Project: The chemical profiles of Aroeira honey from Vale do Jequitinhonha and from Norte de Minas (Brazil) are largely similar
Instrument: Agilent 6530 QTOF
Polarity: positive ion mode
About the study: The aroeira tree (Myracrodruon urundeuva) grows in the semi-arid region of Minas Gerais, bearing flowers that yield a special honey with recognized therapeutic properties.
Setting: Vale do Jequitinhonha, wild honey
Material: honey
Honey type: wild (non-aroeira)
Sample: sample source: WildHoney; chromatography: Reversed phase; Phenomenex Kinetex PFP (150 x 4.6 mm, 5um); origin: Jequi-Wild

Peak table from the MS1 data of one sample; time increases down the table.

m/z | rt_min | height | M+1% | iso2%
315.158 | 8.77 | 1.5e3 | - | -
201.123 | 8.77 | 1.2e3 | - | -
216.123 | 8.77 | 9.0e2 | - | -
387.148 | 8.77 | 9.0e2 | - | -
411.166 | 8.77 | 8.9e2 | - | -
155.154 | 8.78 | 2.9e3 | - | -
122.056 | 8.78 | 1.4e3 | - | -
116.931 | 8.78 | 1.2e3 | - | -
126.969 | 8.78 | 1.2e3 | - | -
229.070 | 8.78 | 9.5e2 | - | -
293.099 | 8.79 | 2.3e3 | - | -
305.154 | 8.79 | 1.9e3 | - | -
167.072 | 8.79 | 1.4e3 | - | -
135.047 | 8.79 | 9.5e2 | - | -
166.960 | 8.79 | 9.4e2 | - | -
217.154 | 8.80 | 1.2e3 | - | -
477.823 | 8.80 | 8.8e2 | - | -
111.084 | 8.80 | 8.8e2 | - | -
356.153 | 8.81 | 1.3e3 | - | -
200.128 | 8.81 | 1.2e3 | - | -
121.090 | 8.81 | 1.1e3 | - | -
353.303 | 8.81 | 1.0e3 | - | -
100.957 | 8.82 | 2.0e3 | - | -
315.153 | 8.82 | 1.3e3 | - | -
127.076 | 8.82 | 1.1e3 | - | -
102.944 | 8.82 | 9.0e2 | - | -
345.043 | 8.82 | 1.4e3 | - | -
376.198 | 8.82 | 1.3e3 | - | -
349.097 | 8.82 | 1.3e3 | - | -
351.089 | 8.82 | 1.1e3 | - | -
217.109 | 8.82 | 9.0e2 | - | -
230.080 | 8.83 | 1.3e3 | - | -
170.995 | 8.83 | 1.1e3 | - | -
309.129 | 8.83 | 1.1e3 | - | -
223.094 | 8.83 | 1.0e3 | - | -
446.797 | 8.84 | 9.8e2 | - | -
441.808 | 8.84 | 9.7e2 | - | -
943.992 | 8.84 | 9.7e2 | - | -
277.156 | 8.85 | 2.6e3 | - | -
429.164 | 8.85 | 1.3e3 | - | -
431.182 | 8.86 | 3.2e3 | - | -
323.056 | 8.86 | 1.3e3 | - | -
116.933 | 8.86 | 1.3e3 | - | -
151.111 | 8.86 | 1.0e3 | - | -
425.139 | 8.87 | 9.2e2 | - | -
253.075 | 8.87 | 1.2e3 | - | -
123.118 | 8.87 | 1.2e3 | - | -
122.969 | 8.88 | 1.3e3 | - | -
362.196 | 8.88 | 1.3e3 | - | -
162.111 | 8.88 | 1.0e3 | - | -
255.114 | 8.88 | 1.0e3 | - | -
237.102 | 8.88 | 1.0e3 | - | -
261.054 | 8.88 | 1.0e3 | - | -
389.170 | 8.88 | 9.8e2 | - | -
305.147 | 8.90 | 3.1e3 | - | -
327.132 | 8.90 | 1.4e3 | - | -
441.801 | 8.90 | 1.2e3 | - | -
107.050 | 8.90 | 1.1e3 | - | -
125.059 | 8.90 | 9.0e2 | - | -
432.185 | 8.90 | 8.8e2 | - | -
144.082 | 8.91 | 1.5e3 | - | -
304.192 | 8.91 | 1.1e3 | - | -
196.097 | 8.91 | 1.0e3 | - | -
162.114 | 8.91 | 9.2e2 | - | -
196.100 | 8.92 | 1.2e3 | - | -
216.981 | 8.92 | 1.0e3 | - | -
158.154 | 8.92 | 1.0e3 | - | -
261.130 | 8.93 | 1.6e3 | - | -
329.117 | 8.93 | 1.3e3 | - | -
150.111 | 8.93 | 1.3e3 | - | -
264.141 | 8.93 | 2.1e3 | 30 | -
110.071 | 8.93 | 1.6e3 | - | -
265.022 | 8.93 | 1.3e3 | - | -
348.126 | 8.93 | 1.2e3 | - | -
135.080 | 8.93 | 1.1e3 | - | -
121.100 | 8.93 | 1.0e3 | - | -
351.096 | 8.93 | 9.5e2 | - | -
234.149 | 8.94 | 1.4e3 | - | -
293.099 | 8.94 | 1.2e3 | - | -
329.113 | 8.94 | 1.1e3 | - | -
344.229 | 8.95 | 1.1e3 | - | -
399.132 | 8.95 | 9.3e2 | - | -
327.202 | 8.96 | 3.0e3 | - | -
107.087 | 8.96 | 1.1e3 | - | -
365.107 | 8.96 | 1.0e3 | - | -
359.133 | 8.97 | 1.5e3 | - | -
463.169 | 8.97 | 1.0e3 | - | -
281.100 | 8.97 | 8.9e2 | - | -
140.956 | 8.98 | 1.2e3 | - | -
249.046 | 8.98 | 9.5e2 | - | -
100.933 | 8.98 | 1.8e3 | - | -
345.152 | 8.98 | 1.5e3 | - | -
111.088 | 8.98 | 1.0e3 | - | -
109.065 | 8.98 | 9.3e2 | - | -
195.157 | 8.99 | 2.0e3 | - | -
349.099 | 8.99 | 1.2e3 | - | -
273.101 | 9.00 | 3.1e3 | - | -
297.241 | 9.00 | 1.6e3 | - | -
163.113 | 9.00 | 9.9e2 | - | -
153.130 | 9.01 | 2.4e3 | - | -
255.268 | 9.01 | 9.3e2 | - | -
259.116 | 9.01 | 9.1e2 | - | -
303.105 | 9.02 | 2.4e3 | - | -
135.118 | 9.02 | 2.1e3 | - | -
257.127 | 9.02 | 1.5e3 | - | -
158.156 | 9.02 | 1.0e3 | - | -
126.948 | 9.02 | 1.0e3 | - | -
243.941 | 9.03 | 1.2e3 | - | -
245.138 | 9.04 | 2.4e3 | - | -
186.149 | 9.04 | 1.3e3 | - | -
149.059 | 9.04 | 1.7e3 | - | -
391.285 | 9.04 | 1.5e3 | - | -
193.930 | 9.04 | 9.2e2 | - | -
162.111 | 9.04 | 9.1e2 | - | -
363.162 | 9.05 | 3.2e3 | - | -
411.164 | 9.05 | 9.5e2 | - | -
453.138 | 9.05 | 9.1e2 | - | -
105.032 | 9.05 | 9.1e2 | - | -
207.033 | 9.06 | 1.3e3 | - | -
407.238 | 9.06 | 1.1e3 | - | -
152.982 | 9.06 | 1.0e3 | - | -
349.128 | 9.06 | 9.0e2 | - | -
241.946 | 9.07 | 2.2e3 | - | -
265.027 | 9.07 | 1.3e3 | - | -
287.141 | 9.07 | 1.3e3 | - | -
273.183 | 9.07 | 1.1e3 | - | -
144.103 | 9.08 | 1.4e3 | - | -
127.076 | 9.08 | 1.1e3 | - | -
441.300 | 9.08 | 1.0e3 | - | -
387.154 | 9.08 | 9.8e2 | - | -
223.099 | 9.08 | 9.4e2 | - | -
297.238 | 9.09 | 1.6e3 | - | -
329.112 | 9.09 | 1.3e3 | - | -
216.127 | 9.09 | 1.1e3 | - | -
138.964 | 9.09 | 1.1e3 | - | -
153.137 | 9.09 | 9.6e2 | - | -
195.092 | 9.09 | 2.1e3 | - | -
315.156 | 9.09 | 2.0e3 | - | -
293.175 | 9.09 | 1.0e3 | - | -
141.002 | 9.09 | 9.0e2 | - | -
135.041 | 9.09 | 9.0e2 | - | -
275.148 | 9.10 | 2.3e3 | 22 | -
265.023 | 9.10 | 1.5e3 | - | -
449.195 | 9.10 | 1.5e3 | - | -
149.062 | 9.10 | 1.4e3 | - | -
236.165 | 9.10 | 1.1e3 | - | -
137.965 | 9.10 | 9.4e2 | - | -
140.957 | 9.10 | 8.8e2 | - | -
122.970 | 9.11 | 1.2e3 | - | -
167.109 | 9.11 | 1.1e3 | - | -
267.121 | 9.11 | 9.6e2 | - | -
366.117 | 9.12 | 2.1e3 | - | -
151.033 | 9.12 | 9.5e2 | - | -
166.086 | 9.12 | 9.2e2 | - | -
359.131 | 9.13 | 2.6e3 | - | -
344.136 | 9.13 | 1.6e3 | - | -
387.160 | 9.13 | 1.1e3 | - | -
139.076 | 9.13 | 9.5e2 | - | -
488.151 | 9.13 | 8.7e2 | - | -
261.130 | 9.14 | 1.6e3 | - | -
541.223 | 9.14 | 1.1e3 | - | -
309.125 | 9.14 | 1.0e3 | - | -
219.100 | 9.14 | 9.4e2 | - | -
357.119 | 9.14 | 2.4e3 | - | -
343.135 | 9.14 | 1.3e3 | - | -
207.036 | 9.14 | 1.3e3 | - | -
320.185 | 9.14 | 9.7e2 | - | -
259.115 | 9.14 | 9.6e2 | - | -
133.099 | 9.15 | 1.5e3 | - | -
377.143 | 9.15 | 1.3e3 | - | -
366.151 | 9.15 | 1.1e3 | - | -
166.958 | 9.15 | 1.1e3 | - | -
133.102 | 9.16 | 1.2e3 | - | -
176.986 | 9.16 | 1.1e3 | - | -
123.117 | 9.17 | 1.6e3 | - | -
134.894 | 9.17 | 1.2e3 | - | -
335.103 | 9.17 | 1.0e3 | - | -
271.085 | 9.18 | 2.3e3 | - | -
379.150 | 9.18 | 1.9e3 | - | -
353.303 | 9.18 | 9.3e2 | - | -
107.050 | 9.18 | 9.0e2 | - | -
321.095 | 9.19 | 1.7e3 | - | -
274.108 | 9.19 | 9.7e2 | - | -
223.064 | 9.19 | 9.2e2 | - | -
435.235 | 9.20 | 2.5e3 | 35 | 74
333.149 | 9.20 | 1.4e3 | - | -
156.081 | 9.20 | 1.3e3 | - | -
158.154 | 9.20 | 1.2e3 | - | -
127.008 | 9.20 | 1.1e3 | - | -
154.130 | 9.20 | 1.0e3 | - | -
445.262 | 9.20 | 9.6e2 | - | -
311.135 | 9.20 | 9.5e2 | - | -
461.244 | 9.20 | 9.1e2 | - | -
195.157 | 9.20 | 3.2e3 | - | -
373.185 | 9.20 | 1.7e3 | - | -
247.096 | 9.20 | 1.7e3 | - | -
109.102 | 9.20 | 1.5e3 | - | -
263.073 | 9.20 | 1.5e3 | - | -
451.214 | 9.20 | 1.4e3 | - | -
414.270 | 9.20 | 1.3e3 | - | -
